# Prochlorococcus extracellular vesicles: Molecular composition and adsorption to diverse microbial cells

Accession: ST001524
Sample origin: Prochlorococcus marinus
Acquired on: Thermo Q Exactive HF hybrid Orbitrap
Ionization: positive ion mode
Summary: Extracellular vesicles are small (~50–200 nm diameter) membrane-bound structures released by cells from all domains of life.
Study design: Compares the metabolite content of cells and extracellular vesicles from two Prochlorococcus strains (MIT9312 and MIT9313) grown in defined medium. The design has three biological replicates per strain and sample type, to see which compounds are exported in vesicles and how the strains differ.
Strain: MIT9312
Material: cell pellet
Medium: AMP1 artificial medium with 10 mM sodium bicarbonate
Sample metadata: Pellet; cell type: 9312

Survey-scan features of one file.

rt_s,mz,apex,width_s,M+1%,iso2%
291,295.076,6.6e4,73,-,-
293,291.105,6.2e5,75,-,-
293,274.098,1.2e5,93,-,-
293,241.155,1.0e5,252,-,-
293,124.042,9.2e4,13,-,-
293,300.192,7.8e4,113,-,-
293,239.212,7.6e4,24,-,-
296,313.074,7.7e4,105,-,-
297,153.139,1.1e5,294,-,-
299,120.102,1.4e5,12,-,-
299,587.454,1.3e5,127,-,-
299,183.143,6.2e4,45,-,-
299,200.093,5.7e4,52,-,-
300,449.147,3.6e5,124,-,-
300,463.163,1.4e5,94,-,-
300,206.104,9.8e4,173,-,-
300,124.041,8.3e4,7,-,-
300,135.097,6.7e4,31,-,-
301,223.181,8.0e4,317,-,-
301,139.062,6.5e4,42,-,-
301,494.042,6.2e4,76,-,-
301,214.108,6.1e4,71,-,-
301,432.280,6.0e4,50,-,-
302,384.157,1.2e5,28,-,-
302,112.062,1.0e5,20,-,-
303,231.116,6.8e4,22,-,-
304,163.076,5.9e4,263,-,-
305,394.353,1.2e5,186,-,-
305,273.167,7.6e4,217,-,-
305,555.318,6.1e4,129,-,-
305,531.201,2.7e5,155,24,-
305,150.107,2.0e5,30,-,-
305,127.039,1.1e5,85,-,-
305,157.049,9.1e4,46,-,-
305,218.103,8.0e4,149,-,-
305,217.119,6.3e4,61,-,-
306,335.158,7.2e4,135,-,-
307,405.135,1.2e5,32,-,-
307,350.327,5.7e4,25,-,-
308,127.123,9.6e4,12,-,-
310,124.041,8.5e4,14,-,-
311,182.100,1.8e5,24,-,-
312,383.153,6.4e5,29,-,-
312,352.160,3.8e5,33,-,-
312,84.081,1.0e5,28,-,-
313,255.207,1.3e5,21,-,-
313,374.142,1.3e5,25,-,-
313,228.196,1.1e5,241,-,-
313,175.108,6.0e4,244,-,-
314,269.101,1.5e5,24,-,-
315,353.164,5.9e4,23,-,-
316,479.192,2.0e5,24,-,-
317,432.238,6.4e4,295,-,-
318,137.071,1.1e5,135,-,-
318,195.186,1.0e5,291,-,-
318,213.123,6.5e4,29,-,-
318,183.088,5.7e4,62,-,-
319,518.085,6.5e4,23,-,-
320,208.939,6.4e4,17,-,-
322,243.288,2.8e5,417,-,-
322,354.337,9.9e4,82,-,-
322,306.030,8.4e4,210,-,-
322,319.895,5.7e4,11,-,-
323,353.936,5.5e5,47,-,-
323,234.918,5.2e5,5,-,-
323,168.069,4.4e5,58,-,-
323,274.910,4.0e5,5,-,-
323,105.043,3.4e5,10,-,-
323,355.934,2.5e5,58,-,-
323,338.342,2.4e5,225,26,-
323,309.041,2.2e5,211,-,-
323,340.882,1.7e5,4,-,-
323,289.068,1.7e5,70,-,-
323,167.154,1.7e5,300,-,-
323,188.093,1.7e5,156,-,-
323,250.892,1.7e5,10,-,-
323,167.079,1.6e5,56,-,-
323,290.884,1.4e5,8,-,-
323,193.134,1.3e5,260,-,-
323,160.902,1.2e5,25,-,-
323,185.115,1.1e5,17,-,-
323,229.141,1.0e5,31,-,-
323,190.051,1.0e5,62,-,-
323,452.395,9.5e4,201,-,-
323,180.102,9.4e4,57,-,-
323,380.875,8.1e4,19,-,-
323,146.925,8.0e4,41,-,-
323,186.185,8.0e4,18,-,-
323,211.144,7.8e4,274,-,-
323,406.343,7.8e4,208,-,-
323,391.285,7.2e4,57,-,-
323,182.173,7.1e4,302,-,-
323,377.004,7.1e4,221,-,-
323,208.119,6.7e4,138,-,-
323,149.023,6.0e4,111,-,-
323,266.007,5.7e4,14,-,-
324,258.170,2.9e5,21,-,-
324,134.118,1.3e5,27,-,-
324,309.131,6.2e4,82,-,-
325,582.402,1.0e5,14,-,-
